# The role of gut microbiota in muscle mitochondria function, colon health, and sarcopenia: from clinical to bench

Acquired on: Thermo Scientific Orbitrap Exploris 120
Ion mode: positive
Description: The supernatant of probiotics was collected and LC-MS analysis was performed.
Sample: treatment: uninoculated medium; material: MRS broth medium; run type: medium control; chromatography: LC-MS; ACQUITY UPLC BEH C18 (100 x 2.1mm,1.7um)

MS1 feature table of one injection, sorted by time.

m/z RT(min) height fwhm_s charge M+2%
726.3 4.00 8.7e5 5 - -
684.3 4.00 7.2e5 3 1 -
861.9 4.00 7.2e5 3 - -
609.8 4.00 6.6e5 3 - -
352.1 4.00 6.2e5 3 - -
631.3 4.00 5.5e5 3 - -
408.2 4.01 7.9e6 8 - -
274.2 4.01 1.9e6 4 - -
935.5 4.01 1.5e6 3 1 -
868.4 4.01 1.4e6 3 1 12
599.3 4.01 1.3e6 5 - -
398.2 4.01 9.8e5 4 1 -
768.4 4.01 9.7e5 5 1 -
768.9 4.01 9.0e5 3 - -
501.2 4.01 8.5e5 3 - -
862.4 4.01 7.2e5 4 - -
957.4 4.01 7.1e5 4 - -
690.3 4.01 6.1e5 9 - -
272.1 4.02 5.0e6 3 - -
544.8 4.02 4.6e6 4 1 -
897.9 4.02 2.9e6 3 1 -
545.3 4.02 2.7e6 4 - -
442.2 4.02 1.8e6 4 1 -
335.2 4.02 1.6e6 3 - -
325.0 4.02 1.5e6 3 - -
736.4 4.02 1.3e6 5 1 -
900.4 4.02 1.2e6 4 1 -
669.4 4.02 1.1e6 3 - -
241.1 4.02 9.0e5 4 - -
397.3 4.02 7.8e5 4 - -
329.2 4.02 7.8e5 7 - -
1088.5 4.02 5.6e5 4 1 -
491.2 4.02 5.6e5 3 - -
474.2 4.02 5.2e5 4 - -
556.3 4.03 7.4e6 3 1 12
612.3 4.03 3.3e6 3 1 -
527.3 4.03 2.9e6 4 - -
897.4 4.03 2.7e6 4 1 -
292.1 4.03 2.4e6 4 - -
889.4 4.03 1.7e6 3 - -
888.9 4.03 1.5e6 4 1 -
531.2 4.03 1.5e6 3 1 -
899.9 4.03 1.5e6 4 1 -
301.1 4.03 1.3e6 5 - -
626.3 4.03 1.1e6 3 - -
699.9 4.03 1.0e6 5 - -
376.2 4.03 9.2e5 5 - -
221.1 4.03 8.5e5 3 - -
588.3 4.03 7.7e5 3 - -
346.2 4.03 7.5e5 3 - -
791.4 4.03 7.2e5 3 1 -
359.2 4.03 7.0e5 5 - -
634.8 4.03 6.7e5 5 - -
347.2 4.03 6.4e5 4 - -
809.4 4.03 6.0e5 4 1 -
808.9 4.03 5.7e5 3 - -
476.3 4.03 5.6e5 5 - -
747.3 4.03 5.4e5 4 1 -
610.3 4.04 6.7e6 4 1 -
628.3 4.04 4.4e6 3 1 -
317.1 4.04 3.5e6 3 - -
647.4 4.04 2.2e6 6 - -
434.2 4.04 2.0e6 3 - -
590.3 4.04 1.8e6 3 - -
502.2 4.04 1.6e6 6 - -
699.4 4.04 1.5e6 5 1 -
373.2 4.04 1.1e6 3 - -
712.8 4.04 1.0e6 3 - -
691.3 4.04 7.9e5 5 - -
721.4 4.04 6.8e5 4 1 -
363.2 4.04 5.4e5 5 - -
377.2 4.04 5.3e5 3 - -
659.3 4.04 5.3e5 3 - -
259.1 4.05 4.8e6 3 - -
756.4 4.05 4.8e6 3 1 14
355.2 4.05 3.6e6 5 1 -
906.4 4.05 3.1e6 5 1 -
262.1 4.05 2.3e6 7 1 -
231.1 4.05 2.2e6 3 - -
854.4 4.05 1.7e6 3 1 -
778.3 4.05 1.6e6 3 1 -
374.2 4.05 9.2e5 5 - -
928.4 4.05 8.2e5 4 1 -
444.2 4.05 7.5e5 4 - -
713.3 4.05 6.4e5 5 - -
211.1 4.05 5.3e5 4 - -
302.1 4.05 5.3e5 5 - -
876.4 4.05 5.2e5 4 1 -
454.3 4.07 3.4e6 5 1 -
213.1 4.07 2.8e6 4 - -
430.2 4.07 2.6e6 3 - -
273.1 4.07 2.3e6 5 - -
187.1 4.07 1.7e6 3 - -
575.3 4.07 1.6e6 3 1 -
479.3 4.07 1.2e6 9 - -
730.3 4.07 9.9e5 3 1 -
227.7 4.07 9.6e5 5 - -
414.2 4.07 9.6e5 4 1 -
575.8 4.07 7.8e5 3 - -
170.0 4.07 7.4e5 3 - -
813.4 4.07 7.1e5 3 1 -
755.4 4.07 6.0e5 3 - -
586.3 4.07 5.4e5 3 - -
528.3 4.08 7.2e6 3 1 -
370.7 4.08 7.2e6 3 1 -
230.1 4.08 7.0e6 3 - -
740.4 4.08 4.3e6 3 1 -
419.7 4.08 3.8e6 4 - -
837.5 4.08 3.6e6 3 1 9
446.2 4.08 2.9e6 3 - -
371.2 4.08 2.8e6 3 - -
783.4 4.08 2.1e6 3 1 -
227.1 4.08 1.7e6 3 - -
687.4 4.08 1.2e6 4 1 -
634.3 4.08 1.2e6 6 - -
190.1 4.08 1.1e6 3 - -
681.3 4.08 9.3e5 4 1 -
594.3 4.08 7.7e5 10 - -
753.3 4.08 7.4e5 4 - -
536.3 4.08 6.7e5 3 - -
805.3 4.08 5.3e5 3 - -
436.2 4.09 5.9e6 6 1 -
653.4 4.09 4.5e6 3 1 12
275.1 4.09 3.0e6 6 - -
248.2 4.09 2.7e6 3 - -
648.4 4.09 8.3e5 7 - -
922.4 4.09 8.0e5 4 1 -
873.0 4.09 6.5e5 4 1 -
872.5 4.09 6.2e5 5 1 -
463.2 4.09 6.0e5 3 - -
577.2 4.09 5.6e5 3 - -
678.3 4.10 3.4e6 3 1 10
342.1 4.10 2.3e6 3 - -
844.4 4.10 1.9e6 3 1 15
315.2 4.10 1.3e6 3 1 -
632.3 4.10 1.1e6 3 - -
591.3 4.10 6.3e5 5 - -
278.1 4.11 3.0e6 4 - -
296.1 4.11 3.0e6 4 - -
293.1 4.11 2.3e6 4 - -
798.3 4.11 2.1e6 3 1 -
282.1 4.11 1.4e6 5 - -
802.3 4.11 1.3e6 4 1 21
717.9 4.11 1.1e6 4 1 -
192.1 4.11 7.2e5 3 - -
464.2 4.11 6.6e5 3 - -
264.1 4.11 5.6e5 5 - -
178.1 4.11 5.5e5 4 - -
381.1 4.12 3.5e6 4 1 12
191.1 4.12 2.9e6 3 - -
724.4 4.12 2.8e6 3 1 -
243.1 4.12 2.2e6 5 - -
724.9 4.12 2.2e6 3 - -
667.4 4.12 1.4e6 6 1 -
361.2 4.12 1.1e6 4 - -
403.2 4.12 9.7e5 3 - -
771.4 4.12 7.0e5 4 - -
421.2 4.12 6.0e5 4 - -
337.2 4.12 5.9e5 4 - -
558.2 4.13 4.2e6 3 1 7
244.1 4.13 3.8e6 5 - -
258.1 4.13 3.5e6 3 - -
568.3 4.13 2.0e6 7 1 -
600.3 4.13 1.8e6 3 1 -
373.2 4.13 1.2e6 3 - -
517.2 4.13 1.1e6 3 - -
382.7 4.13 9.0e5 4 - -
780.9 4.13 8.7e5 6 - -
716.4 4.13 6.9e5 5 - -
696.3 4.14 7.1e6 3 1 7
574.2 4.14 4.6e6 6 - -
572.3 4.14 3.0e6 4 1 -
572.8 4.14 2.0e6 3 - -
446.2 4.14 1.6e6 4 - -
787.4 4.14 1.3e6 3 1 -
411.2 4.14 1.3e6 5 - -
791.3 4.14 9.8e5 4 1 -
435.2 4.14 9.2e5 3 - -
406.2 4.14 8.5e5 3 - -
458.2 4.14 8.5e5 3 - -
247.1 4.14 8.0e5 4 - -
477.2 4.14 7.5e5 3 - -
403.7 4.14 7.4e5 5 - -
686.3 4.14 6.8e5 3 - -
532.8 4.14 6.4e5 3 - -
707.8 4.14 6.2e5 3 1 -
671.3 4.14 5.4e5 7 1 -
708.4 4.14 5.2e5 7 - -
329.2 4.16 6.3e6 3 1 15
386.2 4.16 2.9e6 4 - -
764.4 4.16 2.7e6 4 1 16
584.3 4.16 2.1e6 3 1 -
879.4 4.16 1.6e6 3 1 16
440.2 4.16 1.5e6 3 - -
375.2 4.16 1.2e6 4 - -
713.4 4.16 1.2e6 4 1 -
495.3 4.16 1.1e6 3 - -
761.3 4.16 1.0e6 4 - -
583.3 4.16 9.7e5 3 - -
772.9 4.16 8.8e5 6 - -
